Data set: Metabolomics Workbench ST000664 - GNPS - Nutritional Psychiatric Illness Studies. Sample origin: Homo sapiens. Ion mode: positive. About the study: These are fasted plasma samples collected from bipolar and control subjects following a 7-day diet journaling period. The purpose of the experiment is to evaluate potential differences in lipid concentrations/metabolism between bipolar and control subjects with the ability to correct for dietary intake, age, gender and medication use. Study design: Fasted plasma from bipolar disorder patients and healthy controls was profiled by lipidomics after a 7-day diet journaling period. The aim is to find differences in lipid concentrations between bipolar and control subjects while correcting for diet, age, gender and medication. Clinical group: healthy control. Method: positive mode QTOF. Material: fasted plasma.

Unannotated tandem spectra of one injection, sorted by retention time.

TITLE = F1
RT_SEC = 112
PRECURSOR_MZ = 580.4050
m/z (Th)|RelativeIntensity
580.4080|1246
522.3558|10000
504.3459|646
184.0735|1132
//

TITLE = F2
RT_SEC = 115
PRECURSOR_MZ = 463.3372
m/z (Th)|RelativeIntensity
463.3405|10000
446.1152|270
445.3583|323
417.3697|326
403.2062|487
401.2087|396
359.1868|1210
343.1927|982
247.1698|256
239.1663|178
195.0289|321
59.0630|5762
//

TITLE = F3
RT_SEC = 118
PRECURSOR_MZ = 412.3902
m/z (Th)|RelativeIntensity
412.3924|10000
395.2106|265
377.3127|420
354.3058|564
352.0414|687
232.9813|423
218.0229|3364
217.0186|4175
149.0272|704
100.1125|422
59.0628|7261
//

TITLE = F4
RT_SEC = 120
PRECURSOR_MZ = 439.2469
m/z (Th)|RelativeIntensity
439.2463|1205
379.2185|1670
337.2067|997
320.2003|463
319.1943|10000
//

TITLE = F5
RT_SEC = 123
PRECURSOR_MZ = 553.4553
m/z (Th)|RelativeIntensity
553.4554|10000
518.4373|522
518.3939|1827
187.1479|627
59.0750|264
59.0615|1932
//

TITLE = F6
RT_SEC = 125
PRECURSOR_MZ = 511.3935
m/z (Th)|RelativeIntensity
509.7364|381
493.3500|5059
328.2943|627
185.0771|3058
184.0740|10000
125.0000|612
105.1111|582
104.1081|2324
86.0974|459
//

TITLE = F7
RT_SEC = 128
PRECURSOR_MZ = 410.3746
m/z (Th)|RelativeIntensity
410.3728|10000
393.2266|409
149.0236|1011
59.0632|5522
//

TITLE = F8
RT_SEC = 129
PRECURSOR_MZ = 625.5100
m/z (Th)|RelativeIntensity
625.5084|10000
608.4530|291
590.4572|1105
576.4879|1051
576.4445|242
573.7909|242
572.4341|645
565.3290|240
563.3668|320
558.4489|298
554.4349|396
510.3541|2795
492.3473|224
462.3573|507
431.3174|892
346.2022|251
291.1867|417
279.2345|225
261.1123|218
237.0802|881
184.0724|297
59.0632|1074
//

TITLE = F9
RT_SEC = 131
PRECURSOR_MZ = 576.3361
m/z (Th)|RelativeIntensity
576.3304|10000
558.4687|240
531.2723|6089
411.1827|626
397.2006|1099
307.1210|345
263.1302|1066
133.0650|706
119.0858|2646
//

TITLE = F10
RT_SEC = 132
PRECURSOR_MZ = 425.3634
m/z (Th)|RelativeIntensity
425.3622|10000
408.3364|1866
408.3178|2800
407.3274|8389
389.3284|8198
240.1495|5723
239.1502|5713
89.0616|1962
59.0621|355
//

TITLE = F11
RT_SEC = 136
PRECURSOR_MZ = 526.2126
m/z (Th)|RelativeIntensity
526.2083|561
509.1836|10000
453.1232|1476
397.0602|418
335.1750|321
327.1996|698
321.0287|368
279.1156|391
223.0521|630
186.0757|438
185.0757|659
184.0729|1514
//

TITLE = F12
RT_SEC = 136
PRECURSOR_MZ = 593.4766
m/z (Th)|RelativeIntensity
593.4706|10000
576.4653|1056
575.4639|2012
558.4558|2695
557.4580|939
552.4314|407
540.4579|338
533.3522|365
533.2923|168
522.4327|227
473.2462|276
462.3586|247
461.3597|167
403.3569|270
399.3075|3650
319.1887|190
296.1961|198
295.1919|275
280.2346|237
279.2301|507
277.2181|196
59.0633|205
//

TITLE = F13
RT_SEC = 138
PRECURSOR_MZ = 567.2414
m/z (Th)|RelativeIntensity
567.2370|10000
550.4547|526
532.4419|1681
531.4365|388
514.4415|127
509.3794|379
509.2976|759
507.3452|1136
376.3282|217
373.1943|217
291.1704|382
291.1584|287
280.2308|94
59.0630|2944
//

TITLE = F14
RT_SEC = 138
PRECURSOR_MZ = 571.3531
m/z (Th)|RelativeIntensity
571.3558|4162
553.4932|383
553.4708|830
553.4192|1632
513.2696|738
513.2409|369
511.2948|614
511.2051|6305
453.1813|1040
451.3107|346
451.2986|519
372.2227|628
371.2162|1046
314.9839|1831
299.2513|657
281.2432|1080
217.0134|680
195.0370|10000
133.0853|438
116.9659|838
//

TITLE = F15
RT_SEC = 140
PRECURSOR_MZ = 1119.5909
m/z (Th)|RelativeIntensity
1119.5964|1697
589.3262|10000
525.3954|308
525.3809|615
525.3643|308
524.3651|1788
//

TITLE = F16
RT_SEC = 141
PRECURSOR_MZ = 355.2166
m/z (Th)|RelativeIntensity
355.2212|1264
313.2042|1982
295.1941|10000
//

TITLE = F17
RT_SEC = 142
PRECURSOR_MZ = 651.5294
m/z (Th)|RelativeIntensity
651.5294|10000
649.4332|99
633.4283|108
607.4010|307
593.4698|392
591.3815|146
557.4652|81
489.2153|209
457.3420|55
457.3239|55
457.3058|55
395.2158|68
354.2471|65
195.0338|54
185.0754|288
184.0732|1169
59.0629|1232
//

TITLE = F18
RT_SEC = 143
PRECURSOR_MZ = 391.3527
m/z (Th)|RelativeIntensity
391.3545|10000
373.3390|447
356.2873|349
283.1599|156
279.2336|155
279.1581|464
217.0130|614
197.0437|195
196.0400|537
195.0334|753
177.0920|554
167.0331|820
149.0228|4214
137.1347|217
117.9733|151
116.9666|275
109.1037|242
95.0922|135
81.0727|479
67.0560|284
59.0868|213
59.0621|3284
//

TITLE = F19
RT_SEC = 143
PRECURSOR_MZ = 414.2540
m/z (Th)|RelativeIntensity
414.2484|1641
372.2517|318
354.2287|8120
313.2202|437
313.2023|1729
297.2844|568
295.1939|10000
294.0035|706
232.9752|377
158.0164|621
59.0629|497
//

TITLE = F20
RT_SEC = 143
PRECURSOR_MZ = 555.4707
m/z (Th)|RelativeIntensity
555.4691|10000
553.4900|1565
538.4568|343
538.4143|343
537.4307|514
497.2763|5567
495.2369|658
493.3244|492
435.2456|617
421.2155|303
372.1013|1853
356.0795|558
356.0609|279
355.0675|1045
281.0454|248
268.0037|726
266.9938|242
241.1866|229
239.0002|343
217.0151|218
201.0369|210
59.0637|1996
//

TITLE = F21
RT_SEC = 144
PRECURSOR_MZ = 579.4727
m/z (Th)|RelativeIntensity
561.4875|10000
543.4786|1549
534.2844|838
525.3802|1038
525.3552|623
524.3748|1907
431.3803|565
421.3951|744
421.3661|620
419.3612|618
417.3430|1111
405.3639|608
403.3595|728
403.3434|667
401.3354|968
392.3673|598
301.2058|944
295.2014|830
279.2291|807
184.0711|644
121.1037|907
59.0627|1509
//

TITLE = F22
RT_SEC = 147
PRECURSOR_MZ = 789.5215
m/z (Th)|RelativeIntensity
789.5217|8838
771.5088|616
595.4330|1779
546.3470|506
195.0361|10000
116.9668|711
//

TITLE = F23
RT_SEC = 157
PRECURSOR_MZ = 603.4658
m/z (Th)|RelativeIntensity
603.4675|9014
339.2226|1494
321.2109|10000
//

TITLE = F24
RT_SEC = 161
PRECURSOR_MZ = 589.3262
m/z (Th)|RelativeIntensity
589.3254|10000
572.5050|68
531.2789|153
529.2125|55
395.0747|54
263.1300|55
59.0629|1660
//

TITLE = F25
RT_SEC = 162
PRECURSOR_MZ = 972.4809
m/z (Th)|RelativeIntensity
972.4798|1597
654.3297|2725
637.3034|10000
581.2410|1656
//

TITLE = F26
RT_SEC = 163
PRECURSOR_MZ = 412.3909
m/z (Th)|RelativeIntensity
412.3896|10000
395.3697|525
377.3515|513
377.3329|342
353.2627|1549
293.0108|1658
232.9880|1545
217.0094|519
100.1116|264
59.0625|5283
//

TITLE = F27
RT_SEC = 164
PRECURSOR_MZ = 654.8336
m/z (Th)|RelativeIntensity
638.3077|8398
637.3026|10000
582.2454|3125
581.2409|6782
526.1831|749
525.1794|2191
469.1158|478
393.0864|767
337.0235|805
//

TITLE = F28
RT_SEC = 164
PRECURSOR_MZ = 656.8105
m/z (Th)|RelativeIntensity
656.8069|607
654.3285|446
640.3129|2708
639.3109|10000
638.3070|470
637.3040|3130
584.2491|731
583.2473|4192
582.2407|1246
581.2397|1360
527.1853|1052
526.1837|416
525.1779|328
//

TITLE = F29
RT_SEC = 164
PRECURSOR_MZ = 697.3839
m/z (Th)|RelativeIntensity
638.3022|547
637.3049|10000
581.2400|3679
525.1780|723
59.0623|638
//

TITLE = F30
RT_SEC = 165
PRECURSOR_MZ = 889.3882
m/z (Th)|RelativeIntensity
889.3849|2085
831.3253|412
695.3556|2812
253.0875|10000
195.0353|2715
59.0624|786
//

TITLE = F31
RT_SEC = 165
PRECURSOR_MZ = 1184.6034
m/z (Th)|RelativeIntensity
1184.5897|4451
854.3231|517
853.3106|336
659.2779|958
654.3477|301
637.3002|918
548.2985|1526
531.2728|10000
397.1973|580
//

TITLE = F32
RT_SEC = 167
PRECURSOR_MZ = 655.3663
m/z (Th)|RelativeIntensity
638.3054|10000
637.3029|468
582.2441|4043
581.2415|1110
526.1826|1190
525.1791|478
//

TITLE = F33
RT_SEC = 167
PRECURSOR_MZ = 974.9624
m/z (Th)|RelativeIntensity
974.9566|4919
659.2849|6885
655.3293|338
654.3282|1519
639.3079|747
638.3089|1350
637.3019|10000
582.2426|865
581.2414|1685
526.1797|323
525.1763|389
//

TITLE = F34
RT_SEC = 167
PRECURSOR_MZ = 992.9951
m/z (Th)|RelativeIntensity
992.9804|386
695.3550|8105
662.2944|847
661.2873|1166
660.2889|842
654.3280|2329
638.3005|456
637.3015|10000
581.2394|1525
//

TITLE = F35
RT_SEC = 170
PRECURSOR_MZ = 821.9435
m/z (Th)|RelativeIntensity
821.9390|308
659.2866|10000
656.8103|2485
654.3287|2083
638.3085|532
637.3035|8462
581.2593|364
581.2334|1340
525.1832|388
//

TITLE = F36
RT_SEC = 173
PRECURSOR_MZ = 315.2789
m/z (Th)|RelativeIntensity
315.2806|10000
298.2638|1039
280.2335|605
279.2339|1509
242.1819|1499
232.9953|1102
150.0243|442
149.0556|441
93.0644|232
57.0772|182
//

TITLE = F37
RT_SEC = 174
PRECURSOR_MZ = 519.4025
m/z (Th)|RelativeIntensity
519.4030|10000
325.2713|1296
303.2299|685
239.1622|2321
237.1492|116
217.0174|106
59.0636|83
//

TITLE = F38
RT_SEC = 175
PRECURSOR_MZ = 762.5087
m/z (Th)|RelativeIntensity
762.5045|10000
745.5574|626
702.5214|811
700.5458|202
700.5018|1316
658.4439|589
432.3916|636
432.3638|477
432.2743|795
432.2654|318
432.2278|5986
387.2378|602
369.2303|735
295.1896|2402
184.0687|674
//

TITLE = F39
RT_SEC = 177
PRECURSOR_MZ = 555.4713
m/z (Th)|RelativeIntensity
555.4700|10000
553.6841|306
538.1627|151
520.4120|119
497.2834|203
451.2372|221
377.2124|126
372.1013|1011
371.1025|555
356.0668|867
355.0765|412
298.0798|180
282.0567|255
267.0063|262
224.0680|117
223.0625|117
208.0323|125
59.0628|3213
//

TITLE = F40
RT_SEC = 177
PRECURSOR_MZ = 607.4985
m/z (Th)|RelativeIntensity
607.4918|10000
590.4531|320
589.5076|426
572.4616|1242
572.4360|525
554.4117|207
547.3328|205
547.1793|103
526.4372|403
355.2000|331
327.1814|238
293.2119|225
195.0420|378
195.0293|61
59.0632|1213
//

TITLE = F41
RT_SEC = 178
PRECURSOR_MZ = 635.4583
m/z (Th)|RelativeIntensity
635.4546|10000
633.4081|75
441.3217|51
373.2223|349
355.2158|1456
337.2073|252
59.0635|343
//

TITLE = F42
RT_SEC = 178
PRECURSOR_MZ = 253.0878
m/z (Th)|RelativeIntensity
253.0900|1177
195.0362|10000
134.9797|524
116.9683|7153
88.9379|325
59.0630|3960
//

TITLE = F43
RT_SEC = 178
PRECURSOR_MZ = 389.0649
m/z (Th)|RelativeIntensity
389.0667|840
371.0525|2034
195.0358|10000
134.9790|472
116.9680|2815
//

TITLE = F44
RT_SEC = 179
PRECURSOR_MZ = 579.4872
m/z (Th)|RelativeIntensity
579.4879|10000
561.4838|3909
543.4752|692
525.4691|250
449.3596|379
419.3580|141
407.3640|139
405.3633|222
403.3489|193
401.3414|213
377.3798|267
279.2307|190
185.1182|150
139.1129|240
135.1105|144
59.0628|1049
//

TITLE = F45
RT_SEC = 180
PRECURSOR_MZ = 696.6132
m/z (Th)|RelativeIntensity
696.6094|10000
658.4587|309
637.3013|496
636.4543|6885
581.5333|722
581.2416|625
356.2159|531
355.2181|509
195.0407|243
100.1137|1334
59.0629|2356
//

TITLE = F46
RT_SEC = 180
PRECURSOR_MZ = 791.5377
m/z (Th)|RelativeIntensity
791.5341|6440
597.4485|3157
597.3085|1854
253.0904|407
195.0362|10000
116.9670|397
//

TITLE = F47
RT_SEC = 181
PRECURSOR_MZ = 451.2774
m/z (Th)|RelativeIntensity
451.2839|10000
433.3792|303
416.3704|892
405.3759|1174
390.9759|3171
304.8575|255
214.9497|641
185.1268|595
151.1043|179
123.1216|323
97.1214|575
59.0657|2961
//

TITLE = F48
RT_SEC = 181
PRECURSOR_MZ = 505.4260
m/z (Th)|RelativeIntensity
505.4210|10000
487.4049|819
469.3995|965
445.4213|627
403.3516|298
401.2596|297
361.3588|1411
251.1933|471
196.0436|416
109.1016|155
81.0716|267
59.0630|285
//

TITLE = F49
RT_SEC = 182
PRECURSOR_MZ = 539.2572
m/z (Th)|RelativeIntensity
539.2573|10000
522.4487|486
522.4202|3862
521.3846|1385
504.4302|558
504.4038|2815
486.3850|243
483.1998|970
477.2646|241
468.3772|478
392.3700|437
253.1162|439
231.0823|659
224.1713|330
223.1681|724
184.0755|1903
175.0166|1589
159.0811|3154
144.0567|265
131.0480|379
105.1099|283
59.0625|551
//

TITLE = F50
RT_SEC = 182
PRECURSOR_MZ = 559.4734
m/z (Th)|RelativeIntensity
559.4700|10000
541.4581|1276
523.4397|803
513.4553|144
500.3063|95
497.3700|142
475.3918|185
462.9895|182
431.3910|88
417.3775|217
397.3226|169
333.2748|116
305.2432|74
291.2409|145
281.2466|71
279.2395|106
199.1457|135
187.1380|58
159.0825|53
119.0882|127
107.0819|66
95.0869|62
//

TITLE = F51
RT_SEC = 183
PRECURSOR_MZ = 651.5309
m/z (Th)|RelativeIntensity
651.5219|10000
634.5366|195
634.4158|195
633.4385|681
616.4734|576
616.4246|608
616.3939|576
615.4313|479
593.4919|377
593.4656|785
591.4219|376
591.2866|188
591.2578|376
588.4211|188
573.3862|370
536.3986|179
371.2184|298
371.1953|919
370.1982|198
370.1862|558
184.0674|315
59.0617|1159
//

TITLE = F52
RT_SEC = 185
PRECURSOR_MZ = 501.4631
m/z (Th)|RelativeIntensity
501.4570|10000
484.4121|197
427.1721|555
369.3561|4690
195.0359|999
59.0626|5552
//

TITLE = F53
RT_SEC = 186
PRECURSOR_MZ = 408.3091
m/z (Th)|RelativeIntensity
408.3084|7026
406.2940|2030
391.3375|583
362.3015|2595
266.1727|4207
250.1768|10000
249.1695|348
248.1619|546
236.1625|301
222.1851|596
221.1741|6484
220.1682|564
206.1508|980
195.1208|479
192.1354|432
178.1185|982
164.1064|600
150.0892|480
149.0257|458
136.0738|441
94.0278|511
81.0199|1393
//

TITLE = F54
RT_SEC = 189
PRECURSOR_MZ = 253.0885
m/z (Th)|RelativeIntensity
253.0908|1017
195.0361|10000
152.9887|321
134.9779|497
116.9690|7246
88.9384|374
59.0633|4097
//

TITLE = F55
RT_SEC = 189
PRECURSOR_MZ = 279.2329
m/z (Th)|RelativeIntensity
279.2336|1062
219.0564|1473
219.0194|717
205.0885|1161
201.0466|10000
183.0429|332
177.0082|542
173.0509|1283
171.0326|361
159.0333|1537
158.9972|5141
149.0234|7780
128.0680|330
121.0276|367
98.9767|6343
95.0879|374
81.0719|442
77.0400|558
//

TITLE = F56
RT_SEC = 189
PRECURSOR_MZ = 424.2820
m/z (Th)|RelativeIntensity
422.2868|2044
407.3462|4589
407.3316|4016
407.3089|2008
406.3807|2006
389.3194|654
261.1401|1608
239.1509|10000
237.1504|7915
195.1259|1853
149.0234|3645
133.0848|1530
59.0663|764
//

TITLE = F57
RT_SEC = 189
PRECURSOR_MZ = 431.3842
m/z (Th)|RelativeIntensity
413.3481|518
321.2106|1428
312.2916|676
244.1991|797
237.0830|10000
228.1933|385
195.0379|7217
165.0964|492
116.9683|1897
//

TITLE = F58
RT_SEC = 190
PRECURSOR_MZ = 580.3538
m/z (Th)|RelativeIntensity
580.3557|1461
562.4933|1016
526.4747|340
195.0358|10000
116.9680|705
//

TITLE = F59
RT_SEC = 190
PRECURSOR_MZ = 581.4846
m/z (Th)|RelativeIntensity
581.4863|10000
563.5070|364
563.4968|2245
546.4607|358
545.5070|597
545.4902|1868
245.2257|320
196.0395|3267
195.0349|8804
116.9696|924
59.0637|1405
//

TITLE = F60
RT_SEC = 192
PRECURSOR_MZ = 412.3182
m/z (Th)|RelativeIntensity
412.3233|3765
395.3790|385
395.3149|462
395.2871|925
353.2671|1226
352.0434|1345
311.0135|342
293.0046|1615
275.2592|10000
232.9831|1775
218.0193|1783
217.0154|1542
148.8870|426
107.0709|2473
100.1124|498
89.0613|994
85.1004|417
//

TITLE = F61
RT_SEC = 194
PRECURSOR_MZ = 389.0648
m/z (Th)|RelativeIntensity
389.0619|702
371.0538|1992
195.0360|10000
134.9793|325
116.9681|2781
//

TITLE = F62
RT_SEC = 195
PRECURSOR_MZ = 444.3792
m/z (Th)|RelativeIntensity
444.3826|10000
402.2637|401
384.2483|1755
383.2615|293
381.3673|488
342.2426|1860
341.2303|277
328.2240|1887
324.2305|8638
323.2247|1808
311.3160|264
311.2975|617
311.2885|264
310.2131|5278
309.2112|878
250.1772|513
100.1124|1906
59.0626|4346
//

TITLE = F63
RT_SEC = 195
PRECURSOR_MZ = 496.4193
m/z (Th)|RelativeIntensity
496.4184|10000
479.4080|2155
479.3904|1626
478.3259|1980
461.4119|676
443.3974|498
443.3816|1220
433.4035|492
425.3800|650
294.0898|405
283.1767|5300
221.1588|351
221.1358|351
184.0763|4471
177.1226|210
177.1114|1227
165.9225|406
133.0871|1623
104.1103|551
89.0622|844
86.0967|548
59.0672|182
//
